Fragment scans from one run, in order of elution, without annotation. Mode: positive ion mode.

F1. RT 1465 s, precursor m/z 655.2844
strong (>30%): 599.2991
medium (5-30%): 370.2193 598.3430 371.1787 369.1763 638.4427 543.2964 449.2573
weak (<5%): 448.2253 637.4509 597.2646 542.4512

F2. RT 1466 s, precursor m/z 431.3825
strong (>30%): 98.9837 361.0244
medium (5-30%): 312.2960 311.2930 343.0137 208.9518 149.0441 210.9490 359.0272
weak (<5%): 360.0278 151.0408 341.0147 342.0179 167.0544 225.0418 326.9821

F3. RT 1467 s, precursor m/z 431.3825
strong (>30%): 342.9984 320.8856 318.8906 244.1875
medium (5-30%): 312.2577 311.2642 340.9767 413.2971 415.0436 342.0089 343.9860 237.1313 228.1494 209.0292 386.3160 173.0974 210.9307 321.9893 227.2504
weak (<5%): 368.3061 371.3881 373.2699 414.3598 361.0856 385.3609 175.2118 193.1353 375.2196 181.1943 148.9643 333.2328 198.1579 320.0206 226.1219

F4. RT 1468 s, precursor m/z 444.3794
strong (>30%): 311.2675 399.3414 381.1962 426.3353 427.3742
medium (5-30%): 428.9480 339.1489 363.3662 325.2653 383.1013 370.1884 253.1647 151.0468 398.7041 384.4112 388.2171 323.2171 367.2029 403.2895 123.0875 355.0187
weak (<5%): 241.1057 239.2020 181.1478 408.4137 314.1024 353.2520 283.1945 168.9800 197.1380 341.2830 149.1331 269.1836 194.0450 389.2184 290.2854

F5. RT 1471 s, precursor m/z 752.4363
strong (>30%): 369.1810 184.0722 100.1118
medium (5-30%): 447.1667 181.0260
weak (<5%): 653.3276 610.0745 237.7401 188.7891 521.1694 429.6765 484.2415 335.0949 534.9250 188.0658 245.9115 162.8762 199.2087 163.1487 313.7012 400.8298

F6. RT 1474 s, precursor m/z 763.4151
strong (>30%): 578.5944
medium (5-30%): 183.9985 745.6562 718.4277 577.6455 704.6250 700.6219
weak (<5%): 744.8995 579.3683 703.7562 746.6097 494.2052 479.4124 647.4498 705.5636 719.5924 622.6600 687.5306 728.4606 524.2751 207.1146 184.8977 689.4764 633.3948 580.6727 508.2791

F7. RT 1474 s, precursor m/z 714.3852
strong (>30%): 369.1807 613.2653 557.2030 184.0721 313.1181
medium (5-30%): 181.0249 669.3283 283.1079 245.0920 189.0298
weak (<5%): 227.0460 383.1971 501.1405 219.1727

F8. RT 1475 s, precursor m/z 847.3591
strong (>30%): 184.0721 195.0347 116.9676
medium (5-30%): 209.0506 717.2533 185.0754
weak (<5%): 369.1842 246.3060 319.3406 732.8225 409.0067 294.9853 195.9304 331.2747 346.6719 805.5887 336.3732 362.4481 146.0861

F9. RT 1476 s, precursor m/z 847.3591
strong (>30%): 653.4285 194.9688 369.1878 815.4530
medium (5-30%): 829.5901 209.0164 662.7778 717.4026 641.2598 729.6045 787.5609 706.6141 652.5217 447.1833 728.5145 797.6450 383.1970 563.3367 680.4838 828.7261 811.6774 606.6252 716.4471 183.9992 760.0247
weak (<5%): 597.2412 565.2843 796.7279 789.0256 760.6803 341.3354 675.4836 803.6222 749.6882 562.2124 715.2743

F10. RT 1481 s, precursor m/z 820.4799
strong (>30%): 184.0723
medium (5-30%): 100.1114 670.0733 185.0748 759.8399 382.4222
weak (<5%): 382.1742 124.9999 818.2112 136.9990 225.8610 407.2240 319.1680 547.0902 283.8317 409.1964 266.8344 622.4570 106.9883

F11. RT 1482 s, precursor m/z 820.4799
strong (>30%): 773.6536 789.5447 635.7367 802.6251
medium (5-30%): 679.6862 762.5668 784.5516 801.7085 788.6622 774.6276 733.5900 702.3315 634.8186 633.7075 617.5658 621.5996 714.4082 790.6064 735.3777 763.5763 760.4742 777.4998 775.8660 184.1632 715.7576 752.7084
weak (<5%): 537.4542 756.6782 690.6825 602.9913 757.7686 764.5341 431.3700 637.2219 685.5830 580.4601

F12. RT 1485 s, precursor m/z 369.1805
strong (>30%): 181.1068 351.3590 327.1067 309.2906
medium (5-30%): 333.2475 352.1888 313.2143 310.2425 281.2653 311.0978 147.1723 211.1180 235.2647 324.3178 251.1539 295.3661 137.0670 269.1434 315.3141 221.1544
weak (<5%): 239.1985 257.1829 307.3333 181.8699 191.2126 327.9796 325.2541 135.0486 297.3355 337.3875 179.1219 287.2619 150.9973 264.2010 123.0687 197.2173

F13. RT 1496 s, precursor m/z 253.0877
strong (>30%): 235.1687 211.0270 195.0524
medium (5-30%): 59.0704 217.2381 193.1295 207.1947 197.1868 189.2351 179.0728
weak (<5%): 225.1718 169.0544 123.0453 135.1072 177.0366 125.1360 210.2293 236.1292 149.1244 139.1526 111.1376 209.1491 153.1140 179.9365 175.1106

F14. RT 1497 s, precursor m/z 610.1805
strong (>30%): 355.0680 285.0083
medium (5-30%): 221.0832 299.0604 149.0440 281.0498 239.0936 400.9827 184.0723 415.0344 418.9941 344.9752 167.0548
weak (<5%): 266.9969 425.3260 268.9774 225.0412

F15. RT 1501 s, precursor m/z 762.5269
strong (>30%): 577.5379 605.3510
medium (5-30%): 604.3581 183.9929 744.6650 621.5582
weak (<5%): 578.6008 730.5424

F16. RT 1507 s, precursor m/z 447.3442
strong (>30%): 289.0587 141.0057 431.0717
medium (5-30%): 429.2439 307.2369 99.0651 430.1783 391.0806 384.1627 387.1776 389.1377
weak (<5%): 402.3462 148.9097 284.2157 287.6830 303.2195 342.9656 348.1920 289.9412 401.3690 167.0174 165.0714

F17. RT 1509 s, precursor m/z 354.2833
strong (>30%): 103.0528 175.0859 337.2693
weak (<5%): 267.0240 309.3010

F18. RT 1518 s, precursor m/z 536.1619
strong (>30%): 299.0603 281.0498 149.0441 344.9745
medium (5-30%): 415.0344 167.0545 359.0268 221.0832 341.0161 326.9638 225.0417 223.0625 318.1430 239.0939
weak (<5%): 147.0648 355.0680 219.1738 104.1065

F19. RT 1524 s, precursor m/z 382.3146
strong (>30%): 103.0536 175.1161 364.4106
medium (5-30%): 337.3160 322.3644 319.2470 336.0338 324.3220
weak (<5%): 269.3222 306.0255 279.1729 340.3761 284.1882 214.2151 280.7645 363.2162 178.2003 221.2173 141.1649 242.2724 325.2063 223.2401

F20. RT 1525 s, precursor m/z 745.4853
strong (>30%): 700.4592 644.4763 727.4343 745.4955 190.9758 588.2328 410.2307
medium (5-30%): 647.6178 604.6704 728.4319 532.3506 685.5896 621.4746 629.6118 183.9562 643.7145 615.5190 686.6478 561.5751 664.6173 689.4078 377.7534 687.3838 710.6041 488.3205 397.4895 560.5050 659.2692 562.6851 531.4529 461.4976 669.1353 489.2914 709.8864 195.0160 550.9128

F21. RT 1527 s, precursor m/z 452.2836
strong (>30%): 407.2367 434.3088 435.3987
medium (5-30%): 389.2162 392.2684 416.3002 258.2524 417.3526 252.1807 406.4001 433.3316
weak (<5%): 338.1985 378.3460 408.2122 353.3237 391.4458 437.0906 115.0168 379.3498 396.2064 371.3553 307.2592 222.1811 388.3351 430.9484 306.2125 393.4156 213.1454 366.8810 112.9988 239.1763 401.0189 139.0229

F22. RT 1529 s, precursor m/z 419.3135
strong (>30%): 275.1014 401.3436 127.0246 293.1396
medium (5-30%): 402.4164 149.0313 265.2652 374.2554 363.2296 359.2454 361.3762 356.3312 403.3633 411.0288 307.0429 273.8647
weak (<5%): 345.2184 338.2101 337.0155 233.1825 343.2344 318.2445 246.9537 279.1472 314.1839 373.4265 383.4037 195.1721 342.4234 323.3697 289.1003 191.1653 377.2665 137.1008 203.2342 278.2176

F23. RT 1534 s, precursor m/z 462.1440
strong (>30%): 445.1744 444.5438
medium (5-30%): 399.2746 417.2961 443.3331
weak (<5%): 123.1241 402.2751 381.3288 416.2179 446.0391 332.2753 426.3807 427.2740 100.1324 341.3202

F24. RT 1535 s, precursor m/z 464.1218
strong (>30%): 446.4418 447.2607 419.2450 445.4532
medium (5-30%): 401.2645 334.1030 404.2862 390.3219 239.1204 171.1517 310.3535 237.0368 221.1929 427.3906 123.0488 387.4729 383.1734 357.4400 403.4344
weak (<5%): 126.9914 408.3414 417.3639 137.0569 345.1851 209.1673 393.4035 324.1383 429.3792 167.1254 421.4328 177.1428 319.2294 155.0547 195.1566 151.1338 358.3531

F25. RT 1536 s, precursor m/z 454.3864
strong (>30%): 134.9923 391.2508
medium (5-30%): 409.2975 436.3940 437.3760 95.0260
weak (<5%): 107.0517 419.4051 394.2502

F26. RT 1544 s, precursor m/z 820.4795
strong (>30%): 789.4884 773.6024 635.6532 802.6027
medium (5-30%): 733.5887 697.6350 715.6716 790.6008 679.6226 801.7653 770.7120 803.6152 732.5740
weak (<5%): 184.1183 762.6377 617.6549 714.5715 774.4509 777.6117 757.7319 536.4194 634.5549 784.8590 633.7006 746.5270 627.2966 535.3973 722.6885 739.6803 766.5811 760.6497 574.0472 761.6354 758.6572 611.6508 759.7234

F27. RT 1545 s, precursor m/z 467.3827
strong (>30%): 449.3464
medium (5-30%): 151.0562 450.4276 422.4204 407.3353 409.3129 424.4035 421.3390 431.4386 389.3850 239.0522
weak (<5%): 408.4700 411.2282 379.3694 155.0597 390.3419 183.2174 335.2477 404.4053 123.1286 439.4525 325.3657 295.3129 127.0722 393.3488 139.0243 410.1318 109.0826 293.2531 321.2794 347.3841 207.2243 386.4134 211.1226 287.2955 425.2397

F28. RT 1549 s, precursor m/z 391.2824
strong (>30%): 279.0650 148.9125
medium (5-30%): 113.0651 166.9510 260.9944 373.2041
weak (<5%): 374.0191 346.1307 331.1794 259.9702

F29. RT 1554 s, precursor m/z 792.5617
strong (>30%): 184.0724
medium (5-30%): 607.5530 185.0761 191.1418 651.5200
weak (<5%): 186.0761 606.5433 192.1450 465.5538 235.0667 238.8617 461.5036 747.7142 341.3098 286.8199 245.1598 744.2014 430.7528 457.1588 152.0387 651.2549

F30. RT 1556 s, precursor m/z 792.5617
strong (>30%): 607.6259
medium (5-30%): 774.5594 606.6082 605.5593 651.6964 716.5148 761.5105
weak (<5%): 699.5778 756.7277 183.9971 698.5647 694.6338 775.4984

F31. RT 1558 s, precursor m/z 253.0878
strong (>30%): 235.1332 210.9188 194.9606
medium (5-30%): 217.1495 192.9657 197.1454 177.0642 168.9653
weak (<5%): 189.1752 225.1968 151.1375 134.9628 157.1699 183.1864 211.8676 179.0934 109.0660 218.2431 165.1615 97.0969 83.1070 179.8650 141.0991 114.9279 69.0846 137.0579 111.1065

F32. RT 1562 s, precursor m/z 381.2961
strong (>30%): 363.3902 325.1746
medium (5-30%): 269.2229 364.2588 321.2865 323.2220
weak (<5%): 151.1061 239.1156 193.2267 336.2842 335.3926 227.1443 137.0706 267.2986 293.3264 253.3113 337.2014 326.3001 322.1582 109.1490 303.3456 223.1772

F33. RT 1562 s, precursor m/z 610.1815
strong (>30%): 285.0081 355.0677 221.0831 149.0441 299.0602 281.0497
medium (5-30%): 239.0934 400.9825 311.2922 344.9746 418.9929 266.9977 184.0722 167.0545 225.0410 415.0320 268.9765
weak (<5%): 100.1118 339.0363 359.0272 95.0850

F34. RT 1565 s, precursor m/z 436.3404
strong (>30%): 391.3034
medium (5-30%): 419.3429 418.3563
weak (<5%): 100.1280 376.3937 325.0289 323.1047 417.6700 318.2410

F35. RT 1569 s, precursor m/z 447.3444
strong (>30%): 289.0597 141.0111 431.0870 307.1097
medium (5-30%): 429.3983 387.3698 402.3135 430.4756 148.9940
weak (<5%): 384.1568 389.1435 391.2151 343.2844 428.7593 181.0071 289.7960 411.4522 293.2041 342.3713

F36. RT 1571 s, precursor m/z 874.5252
strong (>30%): 856.6204 689.7008 787.4868
medium (5-30%): 838.6465 857.7872 824.7552 601.6160 816.7798 756.6600 184.0724 590.3097 842.6449 577.6971 773.5328 814.7051 503.3079 575.6439 820.7565 704.1322 815.8076 688.7111 733.6169 702.6536 574.7202
weak (<5%): 754.5822 609.2756 774.8862 844.7573 604.5129 690.4525 788.5646 524.5754 782.5258 587.5881 606.3826 618.5134

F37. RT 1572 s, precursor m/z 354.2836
strong (>30%): 103.0645 175.0952 337.2613
medium (5-30%): 336.3916
weak (<5%): 309.3372 267.0898

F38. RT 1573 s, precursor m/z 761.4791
strong (>30%): 219.1382 183.9967
medium (5-30%): 744.4391 743.6602 576.6307 688.5033 184.8988 505.2748 632.3989 589.5687 281.1437 506.2175 282.1357 283.0380 203.1389 179.1667
weak (<5%): 705.6334 477.3264 342.1359 702.5526 716.5717 687.5441 431.1031 701.5479 575.8337 698.5247 631.5604 725.6443 504.2382 473.5413 640.3813 311.2666 663.5696 419.3769 519.6506 731.9048

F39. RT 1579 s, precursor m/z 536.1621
strong (>30%): 299.0602 281.0497 149.0440 415.0344
medium (5-30%): 344.9745 359.0266 167.0544 221.0830 341.0157 223.0623 326.9638 239.0934
weak (<5%): 225.0418 147.0648 100.1117

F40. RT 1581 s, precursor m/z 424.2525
strong (>30%): 310.9217 109.1005 100.1113 92.0107 101.0595 300.2769 403.1360 412.2506 94.0322 403.0587 191.8734 158.9914

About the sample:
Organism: Mus musculus
Acquired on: LTQ Orbitrap Velos Pro
Material: lung
Time: 1 days
Method: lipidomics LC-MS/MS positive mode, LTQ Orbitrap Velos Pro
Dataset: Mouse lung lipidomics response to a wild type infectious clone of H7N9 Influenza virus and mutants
